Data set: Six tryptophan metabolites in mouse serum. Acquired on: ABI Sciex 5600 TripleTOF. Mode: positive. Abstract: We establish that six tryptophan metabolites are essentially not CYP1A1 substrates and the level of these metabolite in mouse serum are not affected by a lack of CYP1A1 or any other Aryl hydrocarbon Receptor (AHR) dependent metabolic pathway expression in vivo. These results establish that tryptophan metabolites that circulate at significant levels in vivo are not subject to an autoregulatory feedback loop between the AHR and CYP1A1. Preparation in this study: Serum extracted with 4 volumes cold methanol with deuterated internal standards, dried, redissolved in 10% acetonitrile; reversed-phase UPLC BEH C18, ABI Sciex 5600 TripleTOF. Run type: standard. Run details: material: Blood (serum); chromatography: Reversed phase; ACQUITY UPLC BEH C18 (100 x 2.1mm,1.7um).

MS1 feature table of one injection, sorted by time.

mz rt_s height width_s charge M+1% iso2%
125.9637 209 1.3e2 29 - - -
355.1048 209 1.2e2 12 - - -
151.0350 209 1.1e2 21 - - -
475.2820 209 1.1e2 12 - - -
195.0992 209 1.0e2 31 - - -
107.9505 209 9.6e1 19 - - -
184.9246 209 8.4e1 69 - - -
179.1061 209 8.3e1 17 - - -
273.8909 209 8.2e1 24 - - -
151.1117 209 6.7e1 88 - - -
276.1196 214 5.5e1 17 - - -
332.2137 216 8.2e1 48 - - -
483.3577 216 5.4e1 17 - - -
217.1046 219 8.7e2 10 1 10 -
389.2519 219 2.6e2 64 - - -
467.3234 219 1.2e2 36 - - -
233.0777 219 1.0e2 40 - - -
186.9797 219 8.1e1 26 - - -
253.9097 219 7.6e1 29 - - -
301.0750 219 7.3e1 26 - - -
53.9398 219 5.9e1 17 - - -
123.0442 219 5.5e1 14 - - -
215.0887 219 4.8e1 14 - - -
453.3073 221 3.2e2 12 - - -
285.1310 221 3.2e2 17 - - -
373.0974 221 2.2e2 10 - - -
126.9652 221 2.1e2 14 - - -
274.1725 221 1.9e2 7 - - -
341.0943 221 1.9e2 10 - - -
525.3651 221 1.7e2 17 - - -
237.8659 221 1.4e2 12 - - -
178.1232 221 1.2e2 24 - - -
392.8164 221 1.1e2 21 - - -
117.9588 221 9.5e1 36 - - -
276.8981 221 8.4e1 14 - - -
67.5221 221 7.3e1 26 - - -
75.0432 221 6.5e1 12 - - -
409.2800 223 9.2e1 33 - - -
275.1615 223 8.6e1 36 - - -
374.2199 223 7.9e1 19 - - -
139.0742 226 4.2e1 26 - - -
309.2251 228 1.7e2 14 - - -
201.0736 228 1.4e2 21 - - -
177.9484 228 9.0e1 33 - - -
216.1278 228 6.4e1 38 - - -
122.0961 231 2.2e2 21 - - -
313.9052 231 1.7e2 59 - - -
329.1589 231 1.5e2 38 - - -
183.1012 231 1.2e2 10 - - -
251.1836 231 1.2e2 24 - - -
355.0704 231 1.1e2 57 - - -
369.1966 231 1.1e2 33 - - -
118.9400 231 1.0e2 24 - - -
226.9518 231 9.8e1 45 - - -
158.0022 231 9.2e1 21 - - -
415.2318 231 8.6e1 31 - - -
150.9319 231 8.0e1 17 - - -
123.9672 231 8.0e1 19 - - -
135.9259 231 6.1e1 24 - - -
177.0890 231 5.3e1 40 - - -
294.2268 231 4.6e1 21 - - -
80.9461 231 4.1e1 31 - - -
160.0390 233 4.5e2 10 - - -
313.1620 233 2.7e2 10 - - -
163.0770 233 2.0e2 57 - - -
275.8885 233 1.9e2 50 - - -
384.3085 233 1.9e2 21 - - -
193.0840 233 1.6e2 14 - - -
475.2912 233 1.5e2 29 - - -
263.8982 233 1.2e2 12 - - -
395.2656 233 1.1e2 36 - - -
387.1997 233 1.1e2 33 - - -
153.0909 233 6.7e1 31 - - -
304.9614 235 2.9e2 10 - - -
183.0627 235 1.4e2 45 - - -
213.0759 235 1.4e2 31 - - -
445.2769 235 1.0e2 17 - - -
296.8611 235 9.4e1 14 - - -
209.9415 235 7.6e1 26 - - -
123.0795 235 7.5e1 71 - - -
111.9685 235 7.1e1 17 - - -
125.9648 235 5.9e1 50 - - -
99.9788 235 5.2e1 21 - - -
255.0592 238 8.8e2 48 1 9 -
367.2706 238 1.4e2 38 - - -
489.3058 238 1.3e2 26 - - -
187.0713 238 8.9e1 48 - - -
165.0885 238 5.8e1 21 - - -
225.9128 238 5.5e1 17 - - -
390.2560 240 5.9e1 21 - - -
525.3606 240 4.6e1 33 - - -
271.1152 242 1.0e2 21 - - -
209.0785 242 9.9e1 26 - - -
138.9754 242 9.9e1 26 - - -
155.0676 242 9.5e1 19 - - -
351.0963 242 9.3e1 29 - - -
275.1620 242 9.2e1 26 - - -
123.9627 242 7.8e1 14 - - -
179.1055 242 7.7e1 24 - - -
195.1004 242 7.2e1 24 - - -
214.9149 242 6.7e1 12 - - -
335.1258 245 5.4e2 29 - - -
393.2991 245 2.1e2 31 - - -
447.2947 245 1.9e2 24 - - -
140.9931 245 1.9e2 24 - - -
253.1797 245 1.7e2 14 - - -
358.2014 245 1.5e2 29 - - -
214.1122 245 1.3e2 12 - - -
101.9637 245 1.2e2 7 - - -
453.3088 245 1.1e2 36 - - -
410.2800 245 1.1e2 14 - - -
115.9375 245 1.1e2 12 - - -
174.9536 245 1.0e2 19 - - -
78.9984 245 8.8e1 26 - - -
157.9666 245 8.2e1 21 - - -
277.8593 245 6.6e1 12 - - -
258.1397 245 6.3e1 33 - - -
109.1007 245 6.2e1 26 - - -
141.0711 245 4.7e1 12 - - -
55.0082 250 2.9e2 126 - - -
148.9324 250 8.8e1 40 - - -
161.0954 250 7.2e1 26 - - -
52.0053 250 5.3e1 36 - - -
138.9710 252 9.7e1 36 - - -
278.8946 252 7.1e1 14 - - -
370.1206 252 7.0e1 26 - - -
134.0808 252 6.3e1 14 - - -
313.1440 254 1.2e2 33 - - -
304.8931 254 1.2e2 19 - - -
139.1113 254 1.1e2 24 - - -
225.0745 254 1.0e2 14 - - -
256.0806 254 8.5e1 21 - - -
286.8304 254 8.1e1 10 - - -
239.2364 254 8.0e1 19 - - -
258.2535 254 7.3e1 10 - - -
161.9699 254 7.0e1 38 - - -
241.0694 254 5.9e1 21 - - -
111.0432 254 5.4e1 26 - - -
261.1314 257 3.5e2 17 - - -
187.9233 257 2.1e2 10 - - -
249.1846 257 2.0e2 26 - - -
126.9634 257 1.9e2 26 - - -
239.1501 257 1.6e2 19 - - -
87.9239 257 1.5e2 12 - - -
293.1960 257 1.5e2 33 - - -
172.9567 257 1.5e2 14 - - -
371.2050 257 1.5e2 24 - - -
230.8897 257 1.4e2 14 - - -
161.0116 257 1.3e2 10 - - -
262.8591 257 1.0e2 14 - - -
368.2682 257 9.8e1 33 - - -
146.9359 257 9.2e1 19 - - -
140.9638 257 4.5e1 21 - - -
126.9674 259 1.5e2 19 - - -
157.0833 261 5.2e2 12 - - -
426.3100 261 6.5e1 24 - - -
206.1022 261 3.4e1 12 - - -
213.0730 264 8.2e1 50 - - -
162.0540 266 7.9e2 7 - - -
212.0327 266 6.5e2 7 - - -
197.0791 266 2.9e2 26 - - -
193.9247 266 1.6e2 33 - - -
257.2478 266 1.6e2 43 - - -
315.1522 266 1.2e2 14 - - -
283.1167 266 8.3e1 26 - - -
186.9235 266 5.0e1 31 - - -
118.0858 269 4.8e2 314 - - -
371.1021 269 3.5e2 114 - - -
321.1507 269 1.8e2 10 - - -
181.0832 269 1.7e2 12 - - -
245.0789 269 1.6e2 12 - - -
316.1828 269 1.5e2 19 - - -
299.1133 269 1.5e2 21 - - -
409.2803 269 1.3e2 36 - - -
393.2933 269 1.2e2 19 - - -
140.9607 269 1.0e2 40 - - -
75.0436 269 8.2e1 31 - - -
355.1114 269 7.4e1 21 - - -
247.8925 269 7.4e1 43 - - -
132.9308 269 7.3e1 24 - - -
151.1112 269 7.2e1 38 - - -
229.1054 269 7.2e1 19 - - -
186.9806 269 7.0e1 14 - - -
241.8835 271 1.2e2 55 - - -
271.1182 271 1.2e2 33 - - -
288.9232 271 8.6e1 14 - - -
181.9253 271 8.5e1 107 - - -
141.0711 271 8.4e1 24 - - -
183.9631 271 8.2e1 10 - - -
314.9063 271 7.2e1 14 - - -
139.0753 271 6.3e1 21 - - -
135.9246 271 6.0e1 33 - - -
70.0124 271 4.9e1 26 - - -
107.9500 271 4.7e1 21 - - -
114.0912 273 4.4e2 14 - - -
136.0736 273 9.5e1 12 - - -
167.0679 273 4.2e1 19 - - -
185.1143 276 2.5e2 17 - - -
120.9681 276 5.8e1 33 - - -
447.2928 278 1.6e2 52 - - -
